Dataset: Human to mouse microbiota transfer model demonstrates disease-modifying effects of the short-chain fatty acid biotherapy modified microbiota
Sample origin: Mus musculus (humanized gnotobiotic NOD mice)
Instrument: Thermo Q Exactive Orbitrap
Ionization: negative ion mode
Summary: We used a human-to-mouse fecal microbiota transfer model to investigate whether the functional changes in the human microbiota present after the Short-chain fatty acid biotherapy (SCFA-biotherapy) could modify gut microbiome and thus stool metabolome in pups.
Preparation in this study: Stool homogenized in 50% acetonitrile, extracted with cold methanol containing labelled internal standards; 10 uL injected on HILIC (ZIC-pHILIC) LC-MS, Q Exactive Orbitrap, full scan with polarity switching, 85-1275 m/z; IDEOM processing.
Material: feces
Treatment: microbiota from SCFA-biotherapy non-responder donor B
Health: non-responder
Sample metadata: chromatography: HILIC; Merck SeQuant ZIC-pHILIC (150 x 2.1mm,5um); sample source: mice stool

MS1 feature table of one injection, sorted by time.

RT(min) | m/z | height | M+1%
9.94 | 421.162 | 3.9e5 | -
9.94 | 263.023 | 3.5e5 | -
9.96 | 173.082 | 9.1e5 | -
9.96 | 158.046 | 8.3e5 | -
9.96 | 268.094 | 4.9e5 | -
9.96 | 187.097 | 3.0e5 | -
9.96 | 163.025 | 2.4e5 | -
9.97 | 310.095 | 1.2e6 | -
9.97 | 336.109 | 8.0e5 | -
9.97 | 248.059 | 5.5e5 | -
9.97 | 270.061 | 5.3e5 | -
9.97 | 206.970 | 5.2e5 | -
9.97 | 413.158 | 3.6e5 | -
9.97 | 114.019 | 3.2e5 | -
9.97 | 171.030 | 3.1e5 | -
9.97 | 421.129 | 2.7e5 | -
9.97 | 494.102 | 2.6e5 | -
9.97 | 344.182 | 2.6e5 | -
9.97 | 140.072 | 2.6e5 | -
9.99 | 245.139 | 2.3e6 | 14
9.99 | 285.109 | 1.3e6 | -
9.99 | 275.102 | 7.7e5 | -
9.99 | 202.088 | 6.3e5 | -
9.99 | 204.981 | 5.0e5 | -
9.99 | 188.939 | 2.8e5 | -
9.99 | 192.067 | 2.7e5 | -
10.00 | 265.119 | 9.3e5 | -
10.00 | 273.078 | 4.4e5 | -
10.00 | 424.208 | 3.4e5 | -
10.00 | 365.152 | 3.0e5 | -
10.00 | 156.078 | 2.9e5 | -
10.00 | 412.171 | 2.7e5 | -
10.00 | 268.971 | 2.7e5 | -
10.02 | 206.976 | 1.0e6 | -
10.02 | 122.066 | 6.7e5 | -
10.02 | 290.125 | 6.6e5 | -
10.02 | 347.125 | 5.8e5 | -
10.02 | 379.151 | 5.5e5 | -
10.02 | 129.056 | 3.9e5 | -
10.02 | 215.104 | 3.8e5 | -
10.02 | 150.056 | 3.0e5 | -
10.02 | 382.114 | 2.6e5 | -
10.04 | 323.077 | 1.1e6 | -
10.04 | 202.036 | 8.5e5 | -
10.04 | 357.086 | 4.0e5 | -
10.04 | 466.156 | 3.0e5 | -
10.04 | 213.041 | 2.5e5 | -
10.05 | 228.979 | 2.0e6 | -
10.05 | 410.076 | 2.0e6 | 18
10.05 | 223.082 | 6.9e5 | -
10.05 | 245.078 | 6.5e5 | -
10.05 | 268.997 | 4.7e5 | -
10.05 | 268.561 | 3.6e5 | -
10.05 | 273.097 | 3.4e5 | -
10.05 | 201.113 | 3.3e5 | -
10.05 | 339.155 | 2.7e5 | -
10.05 | 258.061 | 2.6e5 | -
10.05 | 321.109 | 2.6e5 | -
10.05 | 253.217 | 2.4e5 | -
10.07 | 202.098 | 8.3e5 | -
10.07 | 338.090 | 4.6e5 | -
10.07 | 301.106 | 3.4e5 | -
10.07 | 116.035 | 2.8e5 | -
10.07 | 234.098 | 2.4e5 | -
10.08 | 198.077 | 1.3e6 | -
10.08 | 174.041 | 6.9e5 | -
10.08 | 327.131 | 6.0e5 | -
10.08 | 230.114 | 5.0e5 | -
10.08 | 399.187 | 4.6e5 | -
10.08 | 432.058 | 4.0e5 | -
10.08 | 397.161 | 3.8e5 | -
10.08 | 193.072 | 3.7e5 | -
10.10 | 331.102 | 1.1e6 | -
10.10 | 231.087 | 3.6e5 | -
10.10 | 189.096 | 3.0e5 | -
10.10 | 261.086 | 2.7e5 | -
10.10 | 209.093 | 2.7e5 | -
10.11 | 236.078 | 2.3e6 | -
10.11 | 216.088 | 1.9e6 | -
10.11 | 198.088 | 5.7e5 | -
10.11 | 357.250 | 5.2e5 | -
10.11 | 129.019 | 5.0e5 | -
10.11 | 141.019 | 4.9e5 | -
10.11 | 87.008 | 4.1e5 | -
10.11 | 301.056 | 2.9e5 | -
10.13 | 244.082 | 1.8e6 | -
10.13 | 149.072 | 7.8e5 | -
10.13 | 321.082 | 5.7e5 | -
10.13 | 147.066 | 4.3e5 | -
10.13 | 280.083 | 3.4e5 | -
10.13 | 244.118 | 2.8e5 | -
10.13 | 347.097 | 2.7e5 | -
10.14 | 199.072 | 1.1e6 | -
10.14 | 413.165 | 5.1e5 | -
10.14 | 162.056 | 2.7e5 | -
10.14 | 277.078 | 2.3e5 | -
10.16 | 306.095 | 4.0e5 | -
10.16 | 222.099 | 3.0e5 | -
10.16 | 394.135 | 2.8e5 | -
10.16 | 289.165 | 2.5e5 | -
10.17 | 157.013 | 2.1e6 | -
10.17 | 211.061 | 5.2e5 | -
10.17 | 412.187 | 4.0e5 | -
10.17 | 159.066 | 2.8e5 | -
10.17 | 350.135 | 2.7e5 | -
10.17 | 171.066 | 2.5e5 | -
10.17 | 334.060 | 2.4e5 | -
10.17 | 346.115 | 2.4e5 | -
10.19 | 305.115 | 4.3e5 | -
10.19 | 465.151 | 4.3e5 | -
10.19 | 466.156 | 3.9e5 | -
10.19 | 119.035 | 3.1e5 | -
10.19 | 187.554 | 2.7e5 | -
10.19 | 384.578 | 2.5e5 | -
10.20 | 228.099 | 2.3e6 | -
10.20 | 267.018 | 8.6e5 | -
10.20 | 273.038 | 6.2e5 | -
10.20 | 376.115 | 4.4e5 | -
10.20 | 311.124 | 4.3e5 | -
10.20 | 223.061 | 2.9e5 | -
10.20 | 406.131 | 2.9e5 | -
10.20 | 429.198 | 2.6e5 | -
10.20 | 140.035 | 2.5e5 | -
10.20 | 192.067 | 2.5e5 | -
10.22 | 112.051 | 4.6e5 | -
10.22 | 388.121 | 3.9e5 | -
10.22 | 270.074 | 3.1e5 | -
10.22 | 345.130 | 2.4e5 | -
10.23 | 230.067 | 9.5e5 | -
10.23 | 339.116 | 4.9e5 | -
10.23 | 196.072 | 4.6e5 | -
10.23 | 273.182 | 4.5e5 | -
10.23 | 257.114 | 4.3e5 | -
10.23 | 248.065 | 3.7e5 | -
10.23 | 182.090 | 3.1e5 | -
10.23 | 266.067 | 3.0e5 | -
10.23 | 276.073 | 2.7e5 | -
10.25 | 220.073 | 1.2e6 | -
10.25 | 444.186 | 6.1e5 | -
10.25 | 329.135 | 5.6e5 | -
10.25 | 292.082 | 5.5e5 | -
10.25 | 495.183 | 5.0e5 | -
10.25 | 539.138 | 4.4e5 | -
10.25 | 384.076 | 4.0e5 | -
10.25 | 421.128 | 3.6e5 | -
10.25 | 181.572 | 3.6e5 | -
10.25 | 490.155 | 3.6e5 | -
10.25 | 509.199 | 3.2e5 | -
10.25 | 436.145 | 3.0e5 | -
10.25 | 372.130 | 2.6e5 | -
10.26 | 202.041 | 2.5e6 | -
10.26 | 235.082 | 2.5e6 | -
10.26 | 504.245 | 1.8e6 | 30
10.26 | 201.040 | 1.3e6 | -
10.26 | 263.077 | 8.7e5 | -
10.26 | 282.121 | 8.1e5 | -
10.26 | 176.046 | 5.9e5 | -
10.26 | 393.151 | 4.9e5 | -
10.26 | 360.092 | 4.0e5 | -
10.26 | 126.056 | 4.0e5 | -
10.26 | 197.056 | 2.7e5 | -
10.28 | 414.107 | 1.9e6 | -
10.28 | 110.036 | 8.8e5 | -
10.28 | 171.102 | 8.5e5 | -
10.28 | 438.161 | 7.2e5 | -
10.28 | 265.068 | 6.3e5 | -
10.28 | 213.008 | 4.7e5 | -
10.28 | 87.009 | 4.4e5 | -
10.28 | 319.103 | 4.2e5 | -
10.28 | 100.040 | 4.0e5 | -
10.28 | 343.151 | 3.1e5 | -
10.28 | 162.049 | 3.1e5 | -
10.28 | 222.041 | 2.4e5 | -
10.28 | 266.103 | 2.4e5 | -
10.29 | 288.081 | 9.4e5 | -
10.29 | 330.167 | 5.0e5 | -
10.29 | 363.108 | 4.0e5 | -
10.29 | 431.083 | 3.7e5 | -
10.29 | 329.086 | 3.6e5 | -
10.29 | 107.050 | 3.4e5 | -
10.29 | 135.026 | 3.3e5 | -
10.29 | 379.126 | 2.5e5 | -
10.31 | 231.124 | 1.5e6 | -
10.31 | 317.136 | 1.3e6 | -
10.31 | 149.082 | 7.6e5 | -
10.31 | 284.044 | 5.5e5 | -
10.31 | 246.087 | 3.3e5 | -
10.32 | 192.043 | 1.0e6 | -
10.32 | 277.217 | 5.1e5 | -
10.32 | 404.166 | 4.8e5 | -
10.32 | 260.086 | 4.4e5 | -
10.32 | 117.019 | 4.3e5 | -
10.34 | 159.030 | 1.8e6 | -
10.34 | 307.130 | 9.4e5 | -
10.34 | 193.050 | 9.1e5 | -
10.34 | 480.171 | 6.1e5 | -
10.34 | 158.064 | 4.2e5 | -
10.34 | 196.028 | 3.7e5 | -
10.34 | 375.087 | 3.5e5 | -
10.34 | 289.165 | 3.3e5 | -
10.34 | 367.150 | 3.1e5 | -
10.35 | 181.037 | 1.3e6 | -
10.35 | 307.084 | 5.9e5 | -
10.35 | 144.066 | 3.5e5 | -
10.35 | 294.084 | 3.1e5 | -
10.37 | 396.129 | 8.5e5 | -
10.37 | 153.039 | 4.3e5 | -
10.37 | 381.166 | 3.9e5 | -
10.37 | 199.098 | 3.0e5 | -
10.37 | 466.156 | 2.5e5 | -
10.37 | 214.082 | 2.5e5 | -
10.37 | 250.094 | 2.4e5 | -
10.38 | 385.093 | 2.3e6 | 23
10.38 | 297.109 | 1.9e6 | -
10.38 | 428.086 | 1.4e6 | -
10.38 | 417.151 | 7.4e5 | -
10.38 | 241.082 | 5.9e5 | -
10.38 | 473.177 | 5.4e5 | -
10.38 | 87.008 | 5.1e5 | -
10.38 | 432.150 | 4.8e5 | -
10.38 | 217.082 | 3.5e5 | -
10.38 | 188.939 | 2.8e5 | -
10.38 | 189.077 | 2.6e5 | -
10.38 | 85.029 | 2.4e5 | -
10.40 | 304.104 | 5.9e5 | -
10.40 | 271.102 | 5.1e5 | -
10.40 | 253.131 | 4.4e5 | -
10.40 | 342.168 | 3.3e5 | -
10.40 | 360.128 | 3.0e5 | -
10.41 | 272.077 | 2.4e6 | -
10.41 | 157.050 | 1.2e6 | -
10.41 | 202.113 | 7.6e5 | -
10.41 | 122.072 | 3.6e5 | -
10.41 | 251.022 | 3.5e5 | -
10.41 | 343.103 | 3.3e5 | -
10.41 | 237.125 | 3.2e5 | -
10.41 | 452.140 | 2.9e5 | -
10.41 | 224.978 | 2.9e5 | -
10.41 | 309.101 | 2.9e5 | -
10.41 | 388.123 | 2.8e5 | -
10.43 | 320.078 | 9.1e5 | -
10.43 | 277.039 | 7.6e5 | -
10.43 | 211.072 | 4.8e5 | -
10.43 | 395.098 | 3.5e5 | -
10.43 | 227.104 | 3.2e5 | -
10.43 | 94.030 | 2.4e5 | -
10.44 | 202.103 | 2.2e6 | -
10.44 | 338.110 | 2.2e6 | -
10.44 | 363.142 | 1.1e6 | -
10.44 | 287.103 | 6.9e5 | -
10.44 | 570.133 | 4.6e5 | -
10.44 | 191.013 | 4.6e5 | -
10.44 | 225.043 | 4.4e5 | -
10.44 | 263.023 | 4.2e5 | -
10.44 | 329.086 | 3.7e5 | -
10.44 | 153.030 | 2.8e5 | -
10.46 | 155.035 | 1.4e6 | -
10.46 | 339.155 | 3.9e5 | -
10.46 | 301.105 | 3.9e5 | -
10.46 | 186.041 | 3.6e5 | -
10.46 | 169.050 | 3.6e5 | -
10.46 | 159.535 | 3.2e5 | -
10.47 | 166.054 | 1.7e6 | -
10.47 | 134.049 | 1.0e6 | -
10.47 | 464.134 | 4.4e5 | -
10.47 | 121.029 | 2.4e5 | -
10.49 | 133.050 | 1.7e6 | -
10.49 | 283.094 | 1.7e6 | -
10.49 | 213.033 | 6.5e5 | -
10.49 | 170.046 | 5.5e5 | -
10.49 | 255.098 | 4.6e5 | -
10.49 | 246.989 | 4.3e5 | -
10.49 | 192.088 | 3.3e5 | -
10.49 | 136.040 | 2.8e5 | -
10.50 | 202.087 | 2.3e6 | -
10.50 | 364.151 | 1.6e6 | 34
10.50 | 205.035 | 1.6e6 | -
10.50 | 455.178 | 1.3e6 | 26
10.50 | 173.045 | 1.2e6 | -
10.50 | 307.049 | 5.3e5 | -
10.50 | 399.151 | 3.8e5 | -
10.50 | 476.086 | 3.8e5 | -
10.50 | 263.065 | 3.8e5 | -
10.50 | 327.119 | 3.7e5 | -
10.50 | 234.098 | 3.5e5 | -
10.50 | 210.994 | 3.2e5 | -
10.50 | 739.496 | 3.1e5 | -
10.50 | 115.003 | 2.5e5 | -
10.52 | 202.098 | 1.9e6 | -
10.52 | 427.133 | 1.6e6 | -
10.52 | 180.044 | 9.7e5 | -
10.52 | 202.031 | 7.3e5 | -
10.52 | 205.080 | 6.1e5 | -
10.52 | 508.165 | 5.7e5 | -
10.52 | 331.013 | 5.2e5 | -
10.52 | 424.140 | 4.2e5 | -
10.52 | 185.065 | 3.8e5 | -
10.52 | 321.110 | 3.7e5 | -
10.52 | 413.159 | 3.3e5 | -
10.52 | 243.051 | 2.5e5 | -
10.54 | 361.113 | 2.3e6 | 24
10.54 | 268.044 | 1.0e6 | -
10.54 | 227.040 | 5.7e5 | -
10.54 | 320.097 | 4.1e5 | -
10.54 | 201.051 | 3.7e5 | -
10.55 | 286.054 | 1.3e6 | -
10.55 | 268.059 | 1.3e6 | 31
10.55 | 264.046 | 1.0e6 | -
10.55 | 345.080 | 8.0e5 | -
10.55 | 387.140 | 7.9e5 | -
10.55 | 87.009 | 5.4e5 | -
10.55 | 318.119 | 3.4e5 | -
10.55 | 361.094 | 3.3e5 | -
10.55 | 227.067 | 2.4e5 | -
10.57 | 184.061 | 2.4e6 | -
10.57 | 94.980 | 1.9e6 | -
10.57 | 396.188 | 1.4e6 | -
10.57 | 526.177 | 1.2e6 | 51
10.57 | 127.040 | 1.1e6 | -
10.57 | 181.572 | 7.2e5 | -
10.57 | 191.020 | 5.5e5 | -
10.57 | 368.146 | 4.9e5 | -
10.57 | 157.062 | 4.3e5 | -
10.57 | 139.051 | 4.1e5 | -
10.57 | 172.025 | 3.6e5 | -
10.58 | 120.050 | 2.4e6 | -
10.58 | 407.130 | 1.4e6 | -
10.58 | 211.020 | 6.2e5 | -
10.58 | 325.103 | 5.4e5 | -
10.58 | 490.156 | 5.2e5 | -
10.58 | 441.103 | 4.9e5 | -
10.58 | 180.052 | 4.7e5 | -
10.58 | 388.123 | 4.1e5 | -
10.58 | 248.017 | 4.0e5 | -
10.58 | 358.113 | 3.8e5 | -
10.58 | 270.111 | 3.5e5 | -
10.58 | 231.087 | 3.3e5 | -
10.58 | 99.045 | 2.8e5 | -
10.60 | 202.046 | 2.2e6 | -
10.60 | 243.124 | 1.3e6 | -
10.60 | 339.072 | 1.2e6 | -
10.60 | 142.051 | 9.1e5 | -
10.60 | 237.090 | 6.1e5 | -
10.60 | 233.010 | 5.5e5 | -
10.60 | 162.049 | 5.3e5 | -
10.60 | 481.203 | 5.0e5 | -
10.60 | 273.077 | 3.4e5 | -
10.60 | 199.097 | 3.2e5 | -
10.61 | 243.018 | 1.3e6 | -
10.61 | 307.103 | 9.2e5 | -
10.61 | 366.139 | 6.2e5 | -
10.61 | 423.161 | 5.9e5 | -
10.61 | 150.056 | 3.7e5 | -
10.61 | 262.036 | 3.4e5 | -
10.63 | 324.101 | 2.3e6 | -
10.63 | 370.060 | 1.4e6 | -
10.63 | 187.072 | 1.4e6 | -
10.63 | 173.093 | 1.1e6 | -
10.63 | 197.118 | 1.1e6 | -
10.63 | 267.018 | 5.2e5 | -
10.63 | 418.081 | 3.8e5 | -
10.63 | 158.082 | 3.7e5 | -
10.63 | 327.120 | 3.7e5 | -
10.63 | 352.103 | 3.7e5 | -
10.63 | 295.104 | 3.5e5 | -
10.64 | 431.106 | 8.0e5 | -
10.64 | 125.900 | 7.3e5 | -
10.64 | 364.125 | 6.9e5 | -
10.64 | 434.130 | 4.2e5 | -
10.64 | 490.203 | 3.7e5 | -
10.66 | 162.077 | 8.3e5 | -
10.66 | 595.129 | 7.9e5 | -
10.66 | 289.141 | 5.9e5 | -
10.66 | 298.105 | 4.1e5 | -
10.66 | 121.029 | 3.8e5 | -
10.67 | 306.120 | 1.2e6 | -
10.67 | 258.061 | 4.8e5 | -
10.67 | 211.072 | 2.7e5 | -
10.67 | 85.029 | 2.5e5 | -
10.69 | 150.581 | 1.7e6 | -
10.70 | 206.072 | 1.8e6 | -
10.70 | 365.135 | 1.6e6 | -
10.70 | 530.150 | 7.8e5 | -
10.70 | 149.045 | 7.6e5 | -
10.70 | 221.012 | 5.6e5 | -
10.70 | 376.161 | 5.5e5 | -
10.70 | 284.077 | 4.4e5 | -
10.70 | 219.175 | 3.7e5 | -
10.70 | 399.151 | 3.6e5 | -
10.70 | 111.045 | 3.2e5 | -
10.70 | 108.045 | 2.9e5 | -
10.72 | 432.060 | 1.0e6 | -
10.72 | 308.081 | 7.0e5 | -
10.72 | 261.088 | 6.6e5 | -
10.72 | 114.056 | 6.3e5 | -
10.72 | 226.985 | 5.9e5 | -
10.72 | 283.068 | 5.5e5 | -
10.72 | 217.035 | 5.4e5 | -
10.72 | 448.160 | 5.3e5 | -
10.72 | 182.090 | 5.2e5 | -
